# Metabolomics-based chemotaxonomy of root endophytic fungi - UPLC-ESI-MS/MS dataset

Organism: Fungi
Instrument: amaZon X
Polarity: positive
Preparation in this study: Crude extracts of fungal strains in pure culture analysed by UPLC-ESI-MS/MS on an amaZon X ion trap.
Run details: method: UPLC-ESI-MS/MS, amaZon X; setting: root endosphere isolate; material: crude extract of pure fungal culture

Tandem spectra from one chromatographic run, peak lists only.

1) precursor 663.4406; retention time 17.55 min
# peak_mz	Relative
661.597	3
661.426	11
654.508	5
653.866	3
648.359	3
647.202	7
644.387	5
616.049	3
608.309	37
607.313	100
604.580	3
603.585	3
553.259	3
552.286	16
551.269	63
550.611	3
550.214	13
549.255	52
543.369	4
495.242	14
479.168	3
449.242	7
367.422	6
339.278	4
338.320	16
337.159	8
336.090	14
310.385	10

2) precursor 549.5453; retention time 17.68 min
# peak_mz	Relative
547.270	34
543.096	36
532.467	53
532.101	40
531.845	40
531.543	50
531.208	61
530.463	28
530.025	25
529.034	25
528.743	36
528.430	43
526.537	52
525.430	38
521.062	36
520.521	29
520.332	33
514.054	28
506.719	28
502.848	39
489.318	27
483.991	30
462.352	74
397.678	27
335.023	34
314.263	34
313.273	100
298.336	41

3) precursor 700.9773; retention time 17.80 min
# peak_mz	Relative
699.436	3
684.562	10
683.588	50
683.060	4
682.615	100
665.607	6
664.641	18
654.340	4
646.570	3
601.477	3
282.251	4

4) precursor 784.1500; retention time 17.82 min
# peak_mz	Relative
782.423	100
781.648	62
781.437	97
767.454	75
766.211	44
765.484	56
764.545	54
763.679	83
763.032	68
762.348	33
761.442	34
760.202	66
746.270	56
743.119	45
737.116	32
734.549	37
726.397	70
721.599	53
700.276	48
671.584	51
600.087	32
599.709	35
599.465	91
582.209	40
529.248	40
511.053	34
504.175	51
496.461	46

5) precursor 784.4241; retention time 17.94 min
# peak_mz	Relative
782.573	73
776.147	48
772.710	29
769.615	25
768.460	42
767.584	61
766.679	33
765.287	46
764.213	31
762.962	40
746.960	25
743.192	28
741.249	100
738.499	57
735.328	28
724.148	32
703.022	40
690.397	31
684.317	54
673.866	27
613.335	29
601.485	33
599.424	96
585.628	38
528.344	35
502.365	30
369.441	27
321.334	26

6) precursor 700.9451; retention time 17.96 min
# peak_mz	Relative
699.427	2
684.654	6
683.603	36
682.586	100
665.549	7
664.570	13
646.673	3
601.394	2
282.260	2

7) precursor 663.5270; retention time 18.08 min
# peak_mz	Relative
661.349	3
654.904	2
648.280	3
647.359	16
644.595	2
643.338	2
623.275	3
620.498	2
619.489	3
616.997	2
615.450	2
614.803	3
609.293	6
608.270	39
607.765	5
607.279	100
553.258	3
552.242	23
551.265	61
550.270	3
549.212	15
544.362	3
543.349	3
496.246	4
495.194	15
450.198	3
449.220	3
336.082	5

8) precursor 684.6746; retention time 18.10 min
# peak_mz	Relative
669.464	5
668.418	8
667.709	32
666.580	40
663.012	5
661.951	6
641.242	6
640.271	22
638.669	5
638.378	7
635.990	5
578.770	5
474.891	4
445.065	5
430.989	24
430.021	55
429.033	100
427.222	9
369.868	4
364.742	5
360.086	6
359.873	5
358.978	8
355.995	5
355.651	5
355.021	30
324.871	5
296.117	5

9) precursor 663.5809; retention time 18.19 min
# peak_mz	Relative
659.848	3
649.303	3
648.325	7
647.380	14
646.941	2
642.102	2
641.415	3
622.598	3
617.322	5
615.398	3
609.318	12
608.279	44
607.301	100
604.849	2
588.883	3
553.246	4
552.300	21
551.477	3
551.218	51
550.240	7
549.281	7
543.312	8
496.261	3
495.227	17
450.247	3
449.198	3
337.150	6
336.027	6

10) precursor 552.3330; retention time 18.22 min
# peak_mz	Relative
550.719	5
523.891	6
523.578	9
523.244	10
500.778	5
496.240	5
495.072	7
494.597	8
494.313	7
493.897	9
493.372	7
492.976	5
492.595	5
492.373	6
491.998	6
491.762	11
491.211	7
490.717	10
490.387	7
489.658	6
474.444	5
473.323	7
472.292	6
471.674	11
455.219	5
362.852	13
361.888	100
359.910	11

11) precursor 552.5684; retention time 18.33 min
# peak_mz	Relative
524.022	7
523.645	11
523.368	18
523.017	8
522.595	8
495.486	5
494.771	6
493.833	9
493.206	4
492.854	13
492.449	10
491.974	13
491.662	21
491.229	7
490.924	10
490.585	4
490.374	6
490.127	8
474.736	7
474.450	6
473.772	5
473.488	10
473.096	10
472.555	6
455.233	10
362.877	11
361.917	100
359.879	11

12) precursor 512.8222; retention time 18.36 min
# peak_mz	Relative
507.655	33
506.040	32
504.699	65
504.048	33
503.185	60
495.811	32
495.065	72
494.233	39
493.574	82
493.291	39
492.962	58
492.496	84
491.966	42
491.653	67
490.672	41
489.425	32
488.027	53
487.260	42
486.993	56
485.660	83
476.712	35
474.652	52
474.143	59
473.431	47
472.414	47
471.663	100
455.216	73
437.322	61

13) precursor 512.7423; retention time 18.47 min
# peak_mz	Relative
511.132	38
509.106	41
505.689	48
504.590	41
504.097	47
496.583	41
495.299	45
494.016	82
493.233	46
492.683	44
492.371	55
492.007	64
491.283	56
491.007	98
490.552	39
489.543	50
486.862	51
486.510	54
486.094	100
485.698	41
485.496	80
484.822	75
484.543	57
474.819	47
473.875	43
472.086	57
466.727	46
455.129	46

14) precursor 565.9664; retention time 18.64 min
# peak_mz	Relative
560.169	63
554.939	95
552.680	64
548.138	85
545.997	88
545.492	52
543.266	84
541.354	82
539.910	64
539.648	70
539.051	70
530.055	62
520.253	59
509.619	76
507.450	66
503.798	66
503.180	97
501.428	62
492.707	100
487.685	58
487.257	92
486.212	69
476.148	66
472.310	65
465.875	67
449.053	70
374.957	95
197.991	52

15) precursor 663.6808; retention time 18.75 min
# peak_mz	Relative
655.491	3
648.331	9
647.292	15
642.722	3
632.650	3
618.357	3
616.692	3
615.801	4
609.322	7
608.286	43
607.741	3
607.285	100
605.320	2
590.225	3
564.672	6
563.613	4
553.315	5
552.642	3
552.202	21
551.265	51
550.796	3
549.182	2
497.306	3
496.216	8
495.293	9
493.336	3
351.825	2
334.238	2

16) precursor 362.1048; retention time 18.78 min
# peak_mz	Relative
360.328	13
355.178	15
345.853	23
345.307	12
343.843	28
343.223	19
342.267	31
341.754	27
340.117	24
339.413	14
336.032	12
335.061	13
334.784	13
322.081	13
317.968	31
315.988	19
302.867	22
291.843	13
289.844	100
286.997	62
261.943	83
261.115	16
259.085	14
239.758	18
219.991	19
211.116	15
199.928	33
171.975	27

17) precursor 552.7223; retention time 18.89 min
# peak_mz	Relative
548.840	7
530.578	8
524.123	8
523.768	11
523.412	17
523.047	12
521.310	7
495.752	8
495.123	8
494.740	12
494.234	10
493.699	12
492.783	11
492.431	7
492.193	7
491.295	14
490.902	7
490.527	8
479.038	9
476.170	7
475.870	9
474.298	7
473.949	7
472.745	15
471.657	10
362.888	12
361.865	100
360.787	8

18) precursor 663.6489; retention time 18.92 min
# peak_mz	Relative
648.352	8
647.293	23
646.944	3
641.479	4
632.397	3
618.400	2
618.054	2
617.331	3
616.383	4
615.680	3
609.411	5
608.900	4
608.413	5
608.260	33
607.945	5
607.476	10
607.294	100
606.299	2
569.054	3
564.726	3
553.240	5
552.244	31
551.780	3
551.239	64
538.868	3
496.170	5
495.223	13
334.100	2

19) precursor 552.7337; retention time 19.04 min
# peak_mz	Relative
542.803	13
541.803	19
533.688	28
523.588	38
522.991	13
521.959	23
521.537	8
516.113	31
515.115	19
508.740	19
505.710	11
499.181	43
498.053	29
495.983	16
495.202	11
494.808	21
493.803	16
492.552	8
490.866	18
482.895	7
480.349	27
479.146	11
476.372	21
476.021	39
474.369	53
383.053	21
361.809	100
318.056	16

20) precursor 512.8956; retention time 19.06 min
# peak_mz	Relative
508.959	38
507.710	36
506.211	100
505.357	70
504.901	54
499.774	63
499.018	59
496.803	35
496.015	66
495.130	34
494.038	36
493.340	44
493.158	27
492.998	48
492.523	36
492.299	36
491.062	43
490.789	51
485.994	46
478.068	28
476.494	31
475.043	55
474.253	32
467.326	47
457.552	72
454.920	56
448.897	31
283.209	42

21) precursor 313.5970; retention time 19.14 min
# peak_mz	Relative
296.302	64
296.055	6
292.303	10
277.048	4
272.831	11
267.240	18
257.159	100
240.241	26
239.241	23
221.084	27
210.208	6
185.145	7
131.082	9
123.062	14
117.085	18
111.146	37
101.021	14

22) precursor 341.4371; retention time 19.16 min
# peak_mz	Relative
333.944	60
332.771	23
325.116	100
323.241	57
315.160	30
314.897	70
299.178	20
292.182	66
285.271	12
277.147	81
267.864	20
266.126	37
264.116	92
263.052	21
249.147	54
234.145	17
221.959	69
206.147	54
205.084	51
201.022	65
186.990	70
185.115	15
165.147	98
149.115	28
143.078	41
139.084	64
121.084	49
109.150	52

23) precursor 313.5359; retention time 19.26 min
# peak_mz	Relative
296.736	74
296.305	100
294.084	52
278.115	13
271.270	19
269.021	15
267.178	52
257.185	89
256.986	49
238.898	69
225.146	22
201.209	29
163.146	22
142.986	8
136.053	30
135.113	16
122.978	81
119.022	16
117.053	24
104.052	16

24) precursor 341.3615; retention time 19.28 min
# peak_mz	Relative
325.115	47
324.287	49
324.085	71
323.364	19
307.803	62
299.833	19
295.174	14
285.221	7
278.740	71
266.207	7
256.897	100
249.159	97
247.147	39
242.894	8
179.954	17
173.084	31
139.174	9
124.932	21
119.147	91
109.077	16
103.073	24

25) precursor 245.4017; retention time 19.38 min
# peak_mz	Relative
237.241	20
227.192	55
226.053	9
218.040	7
216.911	16
209.006	19
203.041	7
199.994	26
199.134	100
198.084	5
186.960	7
185.106	46
183.100	21
173.115	7
171.193	13
165.053	6
163.110	16
159.044	10
157.928	6
157.116	12
149.048	19
146.927	5
143.155	10
135.116	6
133.022	6
131.114	6
120.110	33
119.128	5

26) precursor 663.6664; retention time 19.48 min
# peak_mz	Relative
647.296	6
609.165	5
608.278	47
607.954	4
607.297	100
606.740	2
552.256	26
551.260	43
550.660	3
499.603	3
496.243	4
495.246	12

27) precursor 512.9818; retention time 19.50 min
# peak_mz	Relative
507.703	43
505.732	53
504.555	56
501.880	94
499.721	45
498.122	44
497.553	67
497.209	57
495.909	68
495.734	88
495.233	59
494.487	100
493.660	70
491.338	42
491.096	81
486.667	63
486.393	69
485.931	57
484.712	59
479.874	40
477.375	43
475.990	47
474.743	46
474.366	56
473.009	80
471.498	39
466.854	49
220.959	70
